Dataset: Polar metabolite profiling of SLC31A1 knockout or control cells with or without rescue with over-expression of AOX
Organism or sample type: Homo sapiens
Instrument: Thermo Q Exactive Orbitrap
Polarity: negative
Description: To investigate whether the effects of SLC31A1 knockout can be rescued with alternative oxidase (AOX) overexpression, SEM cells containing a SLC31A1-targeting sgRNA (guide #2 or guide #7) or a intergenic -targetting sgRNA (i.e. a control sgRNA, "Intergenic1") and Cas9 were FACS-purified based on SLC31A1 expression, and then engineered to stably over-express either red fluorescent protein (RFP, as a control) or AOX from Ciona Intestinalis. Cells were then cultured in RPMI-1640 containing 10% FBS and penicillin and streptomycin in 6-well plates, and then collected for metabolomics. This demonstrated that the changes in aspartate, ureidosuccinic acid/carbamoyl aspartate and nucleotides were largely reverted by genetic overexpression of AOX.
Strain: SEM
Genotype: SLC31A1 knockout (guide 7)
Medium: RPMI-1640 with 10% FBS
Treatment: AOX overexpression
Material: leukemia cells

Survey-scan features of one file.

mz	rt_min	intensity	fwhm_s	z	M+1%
237.062	9.01	2.4e5	4	-	-
394.017	9.01	2.3e5	4	-	-
283.265	9.01	2.2e5	15	-	-
353.009	9.01	2.0e5	4	-	-
423.078	9.02	5.0e5	27	-	-
662.105	9.03	5.4e5	12	-	-
393.094	9.03	2.4e5	4	-	-
248.973	9.03	2.2e5	4	-	-
345.059	9.05	6.8e5	15	-	-
174.960	9.05	1.5e6	6	-	-
155.000	9.05	1.4e6	15	-	-
175.042	9.05	1.1e6	6	-	-
175.053	9.05	8.5e5	9	-	-
272.089	9.05	5.9e5	53	-	-
337.078	9.05	5.2e5	6	-	-
181.992	9.05	4.8e5	33	-	-
549.058	9.05	4.0e5	22	-	-
441.089	9.05	3.5e5	19	1	18
540.053	9.05	2.3e5	15	1	16
408.007	9.05	2.1e5	7	-	-
451.073	9.05	1.7e5	9	-	-
663.107	9.07	9.8e4	12	-	-
131.046	9.08	1.4e6	10	-	-
229.977	9.08	1.0e6	9	1	3
371.084	9.08	4.0e5	10	-	-
369.057	9.08	3.6e5	31	-	-
248.050	9.08	3.2e5	12	-	-
301.057	9.08	3.2e5	15	-	-
399.078	9.08	1.6e5	4	-	-
379.089	9.10	7.1e5	25	-	-
575.036	9.10	7.2e4	15	1	36
182.010	9.10	1.4e6	15	-	-
309.019	9.10	9.5e5	10	1	7
161.009	9.10	7.0e5	71	-	-
261.073	9.10	5.3e5	14	-	-
122.025	9.10	4.9e5	30	-	-
193.035	9.10	4.3e5	9	-	-
425.095	9.10	4.0e5	39	-	-
381.068	9.10	3.3e5	7	-	-
395.085	9.10	2.7e5	21	-	-
334.047	9.10	2.1e5	4	-	-
432.128	9.10	1.8e5	4	-	-
350.063	9.10	1.8e5	7	-	-
409.009	9.10	1.8e5	4	-	-
327.049	9.10	1.7e5	4	-	-
246.034	9.10	1.6e5	4	-	-
289.056	9.10	1.6e5	4	-	-
285.026	9.10	1.5e5	4	-	-
573.032	9.13	1.1e6	12	1	25
188.056	9.13	7.0e5	10	-	-
219.051	9.13	7.0e5	12	-	-
396.999	9.13	6.8e5	12	1	25
332.076	9.13	6.0e5	43	-	-
88.004	9.13	5.2e5	348	-	-
223.046	9.13	2.3e5	7	-	-
390.998	9.13	2.2e5	6	-	-
370.060	9.13	1.9e5	3	-	-
522.014	9.13	1.8e5	7	-	-
593.119	9.13	1.8e5	21	-	-
468.101	9.13	1.6e5	21	-	-
313.078	9.13	1.5e5	4	-	-
403.089	9.13	1.5e5	4	-	-
257.982	9.15	6.8e5	4	-	-
571.000	9.15	5.0e5	6	1	23
259.986	9.15	1.2e5	6	-	-
278.060	9.15	1.1e6	31	-	-
386.067	9.15	6.2e5	23	-	-
291.036	9.15	6.0e5	8	-	-
88.988	9.15	5.8e5	70	-	-
295.068	9.15	5.3e5	29	-	-
287.041	9.15	4.6e5	18	1	9
73.029	9.15	4.3e5	16	-	-
309.047	9.15	3.5e5	27	-	-
307.068	9.15	3.3e5	4	-	-
279.939	9.15	3.2e5	12	-	-
141.020	9.15	3.0e5	21	-	-
149.046	9.15	3.0e5	10	-	-
382.064	9.15	1.7e5	4	-	-
276.073	9.15	1.5e5	4	-	-
330.980	9.15	1.3e5	6	-	-
316.037	9.15	1.3e5	4	-	-
329.052	9.15	1.2e5	7	-	-
493.120	9.15	1.2e5	4	-	-
551.068	9.15	1.2e5	24	-	-
293.177	9.15	1.2e5	4	-	-
174.960	9.18	7.6e5	13	-	-
139.023	9.18	3.9e5	62	-	-
460.079	9.18	3.1e5	24	-	-
365.055	9.18	2.3e5	9	-	-
256.236	9.18	2.3e5	4	-	-
278.999	9.18	2.0e5	25	-	-
243.014	9.18	1.4e5	4	-	-
497.078	9.18	1.2e5	15	-	-
292.068	9.20	6.1e5	23	-	-
347.044	9.20	4.5e5	13	-	-
392.052	9.20	4.4e5	4	-	-
165.020	9.20	4.2e5	13	-	-
361.023	9.20	4.2e5	15	1	6
324.066	9.20	4.0e5	31	-	-
394.065	9.20	2.7e5	20	-	-
408.060	9.20	2.7e5	15	-	-
137.036	9.20	2.6e5	7	-	-
411.079	9.20	2.5e5	4	-	-
254.991	9.20	2.4e5	7	-	-
137.024	9.20	2.2e5	6	-	-
319.049	9.20	2.1e5	15	-	-
233.031	9.20	2.1e5	4	-	-
481.084	9.20	2.1e5	19	-	-
279.061	9.20	2.0e5	24	-	-
232.046	9.20	1.9e5	6	-	-
380.092	9.20	1.7e5	6	-	-
327.034	9.20	1.6e5	13	-	-
299.041	9.20	1.5e5	4	-	-
227.202	9.20	1.4e5	4	-	-
407.064	9.20	1.3e5	9	-	-
447.059	9.20	1.2e5	4	-	-
426.097	9.20	1.1e5	16	-	-
294.055	9.20	1.1e5	4	-	-
537.071	9.20	1.0e5	4	-	-
575.109	9.20	9.7e4	24	-	-
393.049	9.22	1.2e6	19	-	-
322.050	9.22	1.9e5	18	-	-
381.049	9.22	1.4e5	9	-	-
461.075	9.23	1.2e6	39	1	25
175.012	9.23	8.9e5	7	-	-
121.030	9.23	7.0e5	427	-	-
213.982	9.23	5.5e5	46	-	-
337.042	9.23	5.1e5	19	1	10
221.030	9.23	4.1e5	12	-	-
187.025	9.23	4.1e5	18	-	-
125.025	9.23	3.1e5	16	-	-
95.014	9.23	3.1e5	15	-	-
321.082	9.23	2.7e5	9	-	-
682.133	9.23	2.3e5	18	1	19
176.091	9.23	2.3e5	6	-	-
387.066	9.23	2.0e5	10	-	-
427.074	9.23	1.7e5	12	-	-
96.009	9.23	1.7e5	82	-	-
479.085	9.23	1.6e5	4	-	-
241.036	9.23	1.5e5	4	-	-
243.062	9.23	1.3e5	4	-	-
327.048	9.23	1.3e5	3	-	-
230.986	9.23	1.1e5	3	-	-
563.107	9.23	9.8e4	7	-	-
259.046	9.25	4.7e5	19	-	-
131.046	9.25	4.0e5	7	-	-
395.065	9.25	3.3e5	19	-	-
331.032	9.25	3.3e5	12	-	-
148.994	9.25	3.3e5	36	-	-
174.734	9.25	2.0e5	7	-	-
424.082	9.25	1.4e5	4	-	-
519.099	9.25	1.4e5	4	-	-
303.054	9.25	1.3e5	4	-	-
378.074	9.25	1.3e5	21	-	-
275.014	9.25	1.3e5	6	-	-
410.029	9.25	1.0e5	12	-	-
348.046	9.25	8.9e4	6	-	-
197.007	9.28	5.1e5	28	-	-
201.021	9.28	4.5e5	27	-	-
139.004	9.28	3.5e5	21	-	-
319.080	9.28	3.2e5	6	-	-
170.009	9.28	3.1e5	10	-	-
160.025	9.28	2.9e5	24	-	-
289.057	9.28	2.2e5	15	-	-
291.085	9.28	1.7e5	9	-	-
226.036	9.28	1.1e5	4	-	-
478.072	9.28	1.1e5	4	-	-
459.059	9.28	1.0e5	4	-	-
471.026	9.28	9.5e4	4	-	-
350.976	9.28	9.4e4	4	-	-
490.073	9.28	9.3e4	13	-	-
521.118	9.28	8.7e4	6	-	-
322.079	9.28	7.8e4	9	-	-
293.052	9.30	5.7e5	29	-	-
405.068	9.30	4.9e5	18	-	-
251.041	9.30	4.6e5	20	-	-
175.008	9.30	3.5e5	7	-	-
376.042	9.30	3.2e5	21	-	-
126.020	9.30	2.8e5	25	-	-
377.073	9.30	2.8e5	24	-	-
177.004	9.30	2.7e5	9	-	-
389.035	9.30	2.5e5	4	-	-
366.069	9.30	2.5e5	12	-	-
189.004	9.30	2.5e5	7	-	-
349.079	9.30	2.5e5	13	-	-
465.089	9.30	1.4e5	7	-	-
252.045	9.30	1.4e5	4	-	-
308.981	9.30	1.3e5	4	-	-
227.202	9.30	1.3e5	6	-	-
299.041	9.30	1.3e5	4	-	-
293.071	9.30	1.0e5	4	-	-
422.064	9.30	1.0e5	4	-	-
269.031	9.30	9.5e4	6	-	-
557.058	9.30	8.3e4	3	-	-
402.049	9.32	9.3e4	6	-	-
363.058	9.33	3.3e5	15	1	35
93.035	9.33	3.1e5	25	-	-
523.074	9.33	2.5e5	13	-	-
199.025	9.33	2.4e5	31	-	-
262.057	9.33	2.0e5	3	-	-
200.998	9.33	1.9e5	39	-	-
571.053	9.33	1.1e5	4	-	-
583.117	9.33	1.1e5	4	-	-
515.089	9.33	1.1e5	15	-	-
237.062	9.33	1.0e5	4	-	-
296.071	9.33	9.8e4	4	-	-
541.023	9.33	9.5e4	4	-	-
262.066	9.33	8.4e4	4	-	-
376.006	9.33	7.9e4	4	-	-
372.032	9.33	7.9e4	41	-	-
492.068	9.33	7.4e4	4	-	-
445.079	9.35	9.2e4	4	-	-
175.088	9.35	1.5e6	16	-	-
426.956	9.35	1.3e6	20	1	27
349.042	9.35	3.0e5	27	-	-
344.061	9.35	3.0e5	9	-	-
153.020	9.35	2.8e5	13	-	-
317.033	9.35	2.8e5	3	-	-
183.030	9.35	2.6e5	10	-	-
102.020	9.35	2.2e5	19	-	-
535.028	9.35	1.9e5	14	-	-
281.052	9.35	1.8e5	6	-	-
88.040	9.35	1.5e5	13	-	-
471.101	9.35	1.2e5	4	-	-
310.079	9.35	1.1e5	4	-	-
360.027	9.35	1.1e5	15	-	-
618.104	9.35	1.0e5	4	-	-
537.110	9.35	1.0e5	6	-	-
609.117	9.35	9.5e4	13	-	-
567.122	9.35	9.3e4	4	-	-
253.057	9.35	9.1e4	4	-	-
325.067	9.35	9.1e4	31	-	-
555.124	9.35	8.4e4	4	-	-
403.053	9.35	7.4e4	4	-	-
362.993	9.35	7.2e4	4	-	-
175.039	9.38	6.0e5	18	-	-
157.124	9.38	4.7e5	41	-	-
229.036	9.38	2.9e5	20	-	-
175.055	9.38	2.8e5	7	-	-
171.030	9.38	2.5e5	25	-	-
279.073	9.38	1.8e5	6	-	-
322.981	9.38	1.1e5	24	-	-
375.020	9.38	8.8e4	4	-	-
327.049	9.38	8.1e4	18	-	-
247.094	9.38	7.7e4	4	-	-
152.060	9.40	8.1e5	12	-	-
102.056	9.40	6.5e5	13	-	-
104.035	9.40	3.0e5	13	-	-
381.982	9.40	2.3e5	22	-	-
273.025	9.40	2.0e5	19	-	-
168.028	9.40	1.7e5	12	-	-
150.002	9.40	1.5e5	6	-	-
138.986	9.40	1.4e5	9	-	-
84.009	9.40	1.2e5	9	-	-
365.074	9.40	1.2e5	4	-	-
262.065	9.40	1.1e5	14	-	-
338.074	9.40	9.6e4	10	-	-
248.078	9.40	7.5e4	6	-	-
113.024	9.43	1.2e6	15	-	-
218.031	9.43	1.0e6	53	-	-
214.049	9.43	1.0e6	13	-	-
74.025	9.43	4.9e5	28	-	-
98.967	9.43	4.4e5	36	-	-
129.039	9.43	4.2e5	16	-	-
96.977	9.43	2.6e5	12	-	-
390.081	9.43	2.3e5	10	-	-
115.040	9.43	1.3e5	7	-	-
229.959	9.43	1.2e5	6	-	-
241.217	9.43	7.8e4	4	-	-
436.082	9.45	1.5e6	15	1	23
130.051	9.45	3.7e5	22	-	-
203.020	9.45	2.7e5	21	-	-
261.073	9.45	2.6e5	12	1	20
175.051	9.45	2.4e5	10	-	-
144.030	9.45	1.6e5	21	-	-
185.987	9.45	1.5e5	9	-	-
276.073	9.45	1.4e5	4	-	-
355.052	9.45	1.2e5	12	-	-
322.078	9.45	9.8e4	10	-	-
101.061	9.45	9.6e4	9	-	-
273.073	9.45	9.4e4	6	-	-
231.015	9.45	9.2e4	4	-	-
369.004	9.45	9.0e4	10	-	-
445.100	9.45	7.5e4	4	-	-
534.123	9.48	6.8e5	7	1	25
227.961	9.48	2.2e5	18	-	-
120.999	9.48	1.7e5	28	-	-
401.017	9.48	1.6e5	15	-	-
265.020	9.48	1.6e5	17	-	-
167.035	9.48	1.4e5	15	-	-
168.013	9.48	1.1e5	13	-	-
143.035	9.48	8.7e4	9	-	-
78.959	9.50	6.8e5	6	-	-
178.992	9.50	3.4e5	36	-	-
205.036	9.50	3.4e5	15	-	-
477.070	9.50	2.6e5	15	-	-
329.113	9.50	1.5e5	9	-	-
551.122	9.50	1.5e5	10	-	-
262.057	9.50	1.4e5	4	-	-
151.004	9.50	1.1e5	6	-	-
230.986	9.50	7.4e4	6	-	-
358.092	9.52	2.2e5	9	1	6
98.025	9.52	3.0e5	84	-	-
154.028	9.52	2.3e5	16	-	-
171.103	9.52	1.9e5	9	-	-
381.105	9.52	1.7e5	33	-	-
95.962	9.52	1.7e5	15	-	-
116.983	9.52	1.5e5	21	-	-
185.969	9.52	1.3e5	13	-	-
165.067	9.52	1.3e5	10	-	-
156.996	9.52	1.3e5	7	-	-
185.112	9.52	1.0e5	6	-	-
417.068	9.52	9.6e4	5	-	-
121.041	9.52	9.5e4	16	-	-
310.050	9.52	7.5e4	3	-	-
225.041	9.52	7.2e4	4	-	-
280.036	9.54	1.1e5	7	-	-
168.043	9.55	1.1e6	13	-	-
550.118	9.55	8.3e5	9	-	-
374.087	9.55	6.5e5	12	-	-
122.985	9.55	3.5e5	15	-	-
201.041	9.55	3.4e5	28	-	-
393.068	9.55	3.2e5	20	-	-
218.036	9.55	3.1e5	9	-	-
242.080	9.55	2.3e5	8	-	-
225.065	9.55	2.1e5	9	-	-
213.002	9.55	1.7e5	16	-	-
283.068	9.55	1.7e5	15	-	-
687.129	9.55	1.5e5	12	1	55
246.063	9.55	1.1e5	6	-	-
175.044	9.55	1.1e5	9	-	-
219.034	9.55	1.1e5	7	-	-
408.086	9.55	1.0e5	30	-	-
181.015	9.55	1.0e5	13	-	-
171.988	9.55	8.4e4	6	-	-
137.041	9.57	8.1e5	10	-	-
251.024	9.57	3.8e5	12	-	-
152.012	9.57	2.2e5	15	-	-
137.025	9.57	2.0e5	69	-	-
245.063	9.57	1.7e5	10	-	-
136.994	9.57	1.5e5	19	-	-
179.056	9.57	1.3e5	13	-	-
199.171	9.57	1.3e5	10	-	-
862.159	9.57	1.2e5	7	-	-
102.028	9.57	1.1e5	7	-	-
164.989	9.57	1.0e5	6	-	-
88.040	9.57	9.7e4	10	-	-
90.028	9.57	9.5e4	12	-	-
257.982	9.59	3.4e5	3	-	-
307.065	9.60	8.8e5	12	1	10
686.126	9.60	5.8e5	11	-	-
132.030	9.60	4.1e5	10	-	-
201.982	9.60	2.2e5	95	-	-
197.996	9.60	1.9e5	9	-	-
118.999	9.60	1.8e5	19	-	-
689.129	9.60	1.1e5	10	-	-
228.064	9.60	1.0e5	9	-	-
297.083	9.60	9.9e4	9	-	-
439.111	9.60	9.5e4	22	-	-
185.082	9.60	8.9e4	10	-	-
197.913	9.60	7.3e4	16	-	-
375.090	9.62	9.8e4	12	-	-
566.115	9.62	3.4e5	18	-	-
135.056	9.62	2.6e5	39	-	-
189.041	9.62	1.7e5	30	-	-
151.994	9.62	1.7e5	34	-	-
405.086	9.62	1.4e5	16	-	-
300.050	9.62	1.2e5	10	-	-
268.076	9.62	8.7e4	9	-	-
286.051	9.62	8.0e4	7	-	-
292.087	9.62	7.4e4	9	-	-
71.014	9.65	9.3e5	9	-	-
127.999	9.65	5.6e5	50	-	-
78.959	9.65	5.4e5	9	-	-
276.045	9.65	2.2e5	7	-	-
331.049	9.65	2.1e5	12	-	-
153.946	9.65	9.6e4	12	-	-
330.052	9.65	9.1e4	10	-	-
226.084	9.65	9.0e4	10	-	-
230.067	9.65	8.9e4	4	-	-
151.051	9.65	7.6e4	10	-	-
294.994	9.65	7.1e4	6	-	-
319.031	9.67	1.2e6	16	1	16
267.072	9.67	6.7e5	15	-	-
259.985	9.67	5.9e5	6	-	-
351.058	9.67	5.0e5	3	-	-
431.077	9.67	4.0e5	19	1	47
475.067	9.67	3.6e5	16	1	32
495.080	9.67	3.0e5	12	1	21
274.057	9.67	2.7e5	16	-	-
675.074	9.67	2.6e5	9	1	25
568.131	9.67	2.1e5	15	-	-
260.993	9.67	1.9e5	6	-	-
350.977	9.67	1.8e5	4	-	-
469.084	9.67	1.3e5	12	-	-
354.074	9.67	1.2e5	9	-	-
525.037	9.67	9.6e4	12	-	-
522.084	9.67	9.4e4	15	-	-
494.084	9.67	8.4e4	13	-	-
465.069	9.67	7.6e4	6	-	-
